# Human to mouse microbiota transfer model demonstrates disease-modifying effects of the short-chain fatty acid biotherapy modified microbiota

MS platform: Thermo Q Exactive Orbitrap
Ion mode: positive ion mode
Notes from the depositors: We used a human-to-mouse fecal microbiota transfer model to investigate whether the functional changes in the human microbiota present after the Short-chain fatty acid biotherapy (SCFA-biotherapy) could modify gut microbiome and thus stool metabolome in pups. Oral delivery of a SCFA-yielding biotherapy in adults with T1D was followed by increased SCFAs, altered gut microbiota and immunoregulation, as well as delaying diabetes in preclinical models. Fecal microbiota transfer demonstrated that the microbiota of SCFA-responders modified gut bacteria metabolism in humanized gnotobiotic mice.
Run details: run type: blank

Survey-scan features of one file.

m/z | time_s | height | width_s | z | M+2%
358.8959 | 734 | 1.2e5 | 12 | - | -
157.0976 | 734 | 1.0e5 | 6 | - | -
302.5650 | 734 | 1.0e5 | 8 | - | -
211.1449 | 734 | 1.0e5 | 6 | - | -
348.2575 | 734 | 9.1e4 | 9 | - | -
232.1297 | 734 | 9.0e4 | 18 | - | -
130.1342 | 734 | 8.8e4 | 8 | - | -
128.9725 | 735 | 1.7e5 | 6 | - | -
213.1785 | 735 | 1.6e5 | 66 | - | -
171.1209 | 735 | 1.1e5 | 25 | - | -
354.2393 | 735 | 1.0e5 | 36 | - | -
100.1124 | 736 | 2.0e5 | 84 | - | -
355.1884 | 736 | 1.0e5 | 13 | - | -
499.3292 | 736 | 9.6e4 | 9 | - | -
313.1760 | 736 | 8.8e4 | 9 | - | -
246.0976 | 736 | 8.1e4 | 6 | - | -
166.1080 | 737 | 1.0e5 | 20 | - | -
811.8022 | 738 | 1.7e5 | 48 | - | -
277.7315 | 738 | 1.2e5 | 28 | - | -
182.0818 | 738 | 9.3e4 | 8 | - | -
789.8220 | 739 | 1.5e5 | 8 | - | -
612.8363 | 739 | 1.3e5 | 34 | - | -
275.1741 | 739 | 1.0e5 | 15 | - | -
179.1268 | 740 | 1.5e5 | 37 | - | -
1136.7413 | 741 | 2.5e5 | 66 | - | -
592.8299 | 741 | 1.8e5 | 42 | - | -
324.2288 | 741 | 1.1e5 | 7 | - | -
570.8081 | 741 | 9.5e4 | 11 | - | -
206.1557 | 741 | 8.3e4 | 11 | - | -
240.1340 | 741 | 8.3e4 | 9 | - | -
769.8110 | 742 | 2.2e5 | 65 | - | -
590.8569 | 742 | 1.9e5 | 34 | - | -
398.8727 | 742 | 8.5e4 | 6 | - | -
228.1344 | 742 | 8.4e4 | 7 | - | -
906.7754 | 743 | 1.9e5 | 93 | - | -
466.8459 | 743 | 1.4e5 | 25 | - | -
497.8545 | 743 | 8.7e4 | 7 | - | -
173.0808 | 743 | 8.4e4 | 10 | - | -
286.2132 | 743 | 7.6e4 | 7 | - | -
581.8364 | 744 | 1.2e5 | 7 | - | -
207.1362 | 744 | 1.2e5 | 11 | - | -
184.1452 | 744 | 1.2e5 | 7 | - | -
168.1255 | 744 | 1.1e5 | 9 | - | -
187.1448 | 744 | 1.0e5 | 8 | - | -
115.1232 | 744 | 9.4e4 | 7 | - | -
128.9150 | 744 | 9.4e4 | 27 | - | -
131.0819 | 744 | 8.6e4 | 12 | - | -
539.8447 | 744 | 8.0e4 | 7 | - | -
222.1493 | 745 | 2.4e5 | 321 | - | -
173.1292 | 745 | 1.3e5 | 16 | - | -
86.0602 | 745 | 1.2e5 | 249 | - | -
114.0664 | 745 | 1.2e5 | 37 | - | -
147.9841 | 745 | 1.1e5 | 25 | - | -
679.5728 | 745 | 1.1e5 | 20 | - | -
120.9406 | 745 | 1.0e5 | 18 | - | -
100.1093 | 745 | 8.2e4 | 6 | - | -
340.3281 | 745 | 2.5e5 | 11 | - | -
336.2294 | 745 | 1.1e5 | 9 | - | -
623.8293 | 745 | 1.1e5 | 8 | - | -
340.1804 | 746 | 2.0e5 | 14 | - | -
150.0271 | 746 | 1.1e5 | 33 | - | -
128.9919 | 746 | 1.0e5 | 44 | - | -
221.1178 | 746 | 7.5e4 | 11 | - | -
185.0926 | 746 | 7.5e4 | 8 | - | -
340.2265 | 747 | 2.5e5 | 101 | - | -
1220.7226 | 747 | 1.6e5 | 64 | - | -
227.1398 | 747 | 1.1e5 | 8 | - | -
717.8323 | 747 | 1.1e5 | 15 | - | -
170.1405 | 747 | 1.1e5 | 15 | - | -
306.1676 | 747 | 1.0e5 | 7 | - | -
294.8741 | 747 | 8.7e4 | 8 | - | -
350.2679 | 747 | 8.4e4 | 6 | - | -
284.1979 | 747 | 8.1e4 | 7 | - | -
162.1117 | 747 | 8.1e4 | 10 | - | -
552.8124 | 748 | 2.4e5 | 41 | - | -
614.8088 | 748 | 2.1e5 | 7 | - | -
256.1284 | 748 | 1.6e5 | 12 | - | -
452.3578 | 748 | 1.4e5 | 98 | - | -
157.1167 | 748 | 1.3e5 | 41 | - | -
472.3786 | 748 | 1.2e5 | 14 | - | -
204.0885 | 748 | 1.2e5 | 133 | - | -
171.1021 | 748 | 1.1e5 | 33 | - | -
113.0904 | 748 | 1.0e5 | 8 | - | -
120.1021 | 748 | 9.5e4 | 31 | - | -
224.0920 | 748 | 8.1e4 | 9 | - | -
316.1886 | 749 | 2.2e5 | 17 | - | -
166.1078 | 749 | 1.3e5 | 8 | - | -
149.1176 | 749 | 1.1e5 | 10 | - | -
157.0977 | 749 | 1.0e5 | 18 | - | -
123.0073 | 749 | 1.0e5 | 25 | - | -
226.0827 | 749 | 8.4e4 | 6 | - | -
296.0521 | 750 | 1.8e5 | 71 | - | -
196.1815 | 750 | 1.5e5 | 172 | - | -
106.0864 | 750 | 1.2e5 | 53 | - | -
343.1545 | 750 | 1.2e5 | 26 | - | -
222.1236 | 750 | 9.1e4 | 15 | - | -
292.8768 | 751 | 2.4e5 | 146 | - | -
698.7917 | 751 | 1.2e5 | 27 | - | -
270.8957 | 751 | 1.2e5 | 12 | - | -
142.1227 | 751 | 9.7e4 | 7 | - | -
332.0760 | 751 | 9.1e4 | 7 | - | -
140.0343 | 751 | 7.4e4 | 19 | - | -
340.3288 | 752 | 1.8e5 | 15 | - | -
291.1638 | 752 | 1.3e5 | 7 | - | -
134.0815 | 752 | 1.0e5 | 4 | - | -
135.0442 | 752 | 9.7e4 | 9 | - | -
187.1271 | 752 | 8.9e4 | 12 | - | -
782.7741 | 752 | 8.2e4 | 6 | - | -
676.8125 | 753 | 2.2e5 | 68 | - | -
235.9222 | 753 | 1.6e5 | 60 | - | -
210.1367 | 753 | 1.2e5 | 6 | - | -
1063.7474 | 753 | 9.8e4 | 9 | - | -
172.1701 | 753 | 9.6e4 | 7 | - | -
352.8765 | 753 | 9.4e4 | 13 | - | -
242.1868 | 753 | 7.9e4 | 6 | - | -
293.1804 | 754 | 1.5e5 | 27 | - | -
789.8218 | 754 | 1.4e5 | 16 | - | -
352.7544 | 754 | 1.3e5 | 36 | - | -
265.1771 | 754 | 1.3e5 | 76 | - | -
332.8696 | 754 | 1.2e5 | 47 | - | -
170.9509 | 754 | 1.0e5 | 11 | - | -
271.0608 | 754 | 1.0e5 | 7 | - | -
780.8051 | 754 | 1.0e5 | 9 | - | -
147.1632 | 754 | 9.3e4 | 20 | - | -
158.1181 | 754 | 8.1e4 | 5 | - | -
663.8488 | 755 | 2.2e5 | 76 | - | -
1147.7317 | 755 | 1.4e5 | 12 | - | -
979.7654 | 755 | 1.3e5 | 23 | - | -
679.5723 | 755 | 1.1e5 | 10 | - | -
218.1031 | 755 | 1.0e5 | 24 | - | -
212.0149 | 755 | 9.7e4 | 11 | - | -
144.1023 | 755 | 8.4e4 | 8 | - | -
758.8211 | 756 | 2.3e5 | 38 | - | -
831.8128 | 756 | 1.3e5 | 38 | - | -
128.9147 | 756 | 1.2e5 | 42 | - | -
261.1216 | 756 | 1.1e5 | 7 | - | -
226.1918 | 757 | 1.6e5 | 87 | - | -
140.9975 | 757 | 9.5e4 | 14 | - | -
703.5007 | 757 | 9.1e4 | 21 | - | -
277.7313 | 758 | 1.7e5 | 59 | - | -
559.8567 | 758 | 1.7e5 | 23 | - | -
275.9141 | 758 | 1.1e5 | 22 | - | -
215.1041 | 758 | 1.1e5 | 23 | - | -
360.1823 | 758 | 1.0e5 | 6 | - | -
294.8738 | 758 | 8.6e4 | 12 | - | -
211.1445 | 758 | 7.6e4 | 10 | - | -
166.9755 | 758 | 2.4e5 | 40 | - | -
508.8468 | 758 | 2.3e5 | 107 | - | -
208.1715 | 758 | 1.2e5 | 7 | - | -
373.2585 | 758 | 1.2e5 | 39 | - | -
147.9841 | 758 | 1.0e5 | 12 | - | -
354.1811 | 758 | 8.5e4 | 7 | - | -
747.8312 | 759 | 1.9e5 | 36 | - | -
128.9920 | 759 | 1.2e5 | 18 | - | -
286.2130 | 759 | 1.2e5 | 30 | - | -
937.7730 | 759 | 1.2e5 | 18 | - | -
342.1351 | 759 | 1.1e5 | 21 | - | -
210.1364 | 759 | 9.9e4 | 6 | - | -
128.9177 | 759 | 9.0e4 | 6 | - | -
226.0830 | 759 | 8.8e4 | 7 | - | -
148.0396 | 759 | 8.5e4 | 7 | - | -
853.7930 | 760 | 1.9e5 | 12 | - | -
324.2288 | 760 | 1.2e5 | 9 | - | -
262.1442 | 760 | 9.3e4 | 7 | - | -
280.1650 | 760 | 8.9e4 | 5 | - | -
300.7062 | 760 | 8.2e4 | 5 | - | -
822.7941 | 761 | 2.6e5 | 92 | - | -
340.1900 | 761 | 2.1e5 | 6 | - | -
212.1394 | 761 | 2.1e5 | 40 | - | -
895.7850 | 761 | 1.5e5 | 8 | - | -
1158.7239 | 761 | 1.3e5 | 11 | - | -
294.2188 | 761 | 9.0e4 | 13 | - | -
227.1392 | 761 | 8.9e4 | 8 | - | -
226.1082 | 761 | 7.7e4 | 16 | - | -
213.2079 | 762 | 1.2e5 | 21 | - | -
707.8130 | 762 | 1.2e5 | 10 | - | -
251.1614 | 762 | 1.2e5 | 54 | - | -
623.8284 | 762 | 9.0e4 | 12 | - | -
842.8029 | 763 | 2.2e5 | 34 | - | -
621.8568 | 763 | 2.1e5 | 44 | - | -
227.9382 | 763 | 1.1e5 | 31 | - | -
227.1526 | 763 | 9.2e4 | 8 | - | -
193.1343 | 763 | 8.7e4 | 7 | - | -
137.0712 | 763 | 8.3e4 | 7 | - | -
166.0649 | 764 | 1.2e5 | 21 | - | -
462.8512 | 764 | 1.1e5 | 12 | - | -
114.0665 | 764 | 1.1e5 | 16 | - | -
413.8616 | 764 | 1.1e5 | 13 | - | -
187.1448 | 764 | 1.0e5 | 47 | - | -
679.4517 | 764 | 1.0e5 | 41 | - | -
144.0752 | 764 | 1.0e5 | 36 | - | -
274.8954 | 764 | 1.0e5 | 31 | - | -
191.1550 | 764 | 9.6e4 | 13 | - | -
182.0244 | 764 | 7.6e4 | 11 | - | -
811.8030 | 765 | 1.8e5 | 21 | - | -
150.0553 | 765 | 1.7e5 | 49 | - | -
946.7942 | 765 | 1.7e5 | 93 | - | -
239.1062 | 765 | 1.5e5 | 65 | - | -
134.0814 | 765 | 1.2e5 | 11 | - | -
120.0810 | 765 | 1.0e5 | 29 | - | -
